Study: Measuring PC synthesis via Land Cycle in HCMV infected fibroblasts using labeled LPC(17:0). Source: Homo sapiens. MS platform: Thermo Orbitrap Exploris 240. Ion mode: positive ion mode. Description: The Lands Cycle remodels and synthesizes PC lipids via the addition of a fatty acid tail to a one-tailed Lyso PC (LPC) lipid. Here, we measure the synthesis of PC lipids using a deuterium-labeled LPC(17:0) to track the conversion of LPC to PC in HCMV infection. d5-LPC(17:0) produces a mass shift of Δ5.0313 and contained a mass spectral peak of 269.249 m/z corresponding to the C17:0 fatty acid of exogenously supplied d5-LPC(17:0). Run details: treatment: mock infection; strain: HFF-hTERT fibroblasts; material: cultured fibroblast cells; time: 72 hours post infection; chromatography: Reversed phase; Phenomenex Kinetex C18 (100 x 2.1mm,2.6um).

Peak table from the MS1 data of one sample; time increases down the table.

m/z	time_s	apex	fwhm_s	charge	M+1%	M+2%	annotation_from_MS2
1354.8947	452	1.1e6	4	-	-	-
748.5852	453	2.1e7	13	1	44	-	PC 33:0, C41H82NO8P [M+H]+
1265.8455	453	1.2e7	4	1	59	24
1504.1304	453	7.6e6	5	1	92	49
1337.8660	453	4.3e6	4	1	65	29
745.5932	453	3.2e6	11	-	-	-
1528.1285	453	2.5e6	7	-	-	-
793.5928	453	1.6e6	12	-	-	-
1355.8968	453	1.6e6	4	-	-	-
1536.1293	453	1.6e6	8	1	120	-
1494.0869	453	1.6e6	4	1	90	-
688.5275	453	1.3e6	7	-	-	-
1120.7720	453	1.2e6	3	-	-	-
818.6064	453	2.6e6	7	1	71	-
1526.1143	453	1.4e6	9	-	-	-
565.5665	453	1.0e6	4	-	-	-
744.5538	455	1.1e8	6	1	47	-
766.5357	455	6.7e6	7	1	39	-
603.5346	455	3.1e6	6	1	43	-	C39H71O4+
1510.0842	455	1.4e6	3	1	84	-
730.5737	455	1.3e6	13	1	42	-
792.5537	455	9.8e6	5	1	46	-
1546.1789	455	8.0e6	7	1	98	46
1530.1463	455	7.4e6	6	1	103	53
1488.0996	455	6.1e6	4	1	89	43
1552.1303	455	1.9e6	6	1	88	-
1291.8627	455	1.2e6	6	1	96	-
1496.0964	455	1.2e6	6	-	-	-
798.6005	456	7.9e6	16	1	46	-	C45H85NO8P+
845.6748	456	1.6e6	5	-	-	-
1527.1169	456	9.9e5	9	-	-	-
1572.1936	456	6.6e6	5	1	91	43
1512.0963	456	3.8e6	6	1	72	42
732.5895	456	3.4e6	9	1	61	-
786.6004	457	7.9e8	9	1	50	14
834.6006	457	9.9e6	8	1	60	-	PC 40:6, C48H84NO8P [M+H]+
540.5349	457	8.4e6	4	1	38	8
776.5602	457	3.1e6	6	1	70	16	C45H79NO7P+
1529.1348	457	1.8e6	9	-	-	-
768.5539	458	6.2e7	5	1	46	-
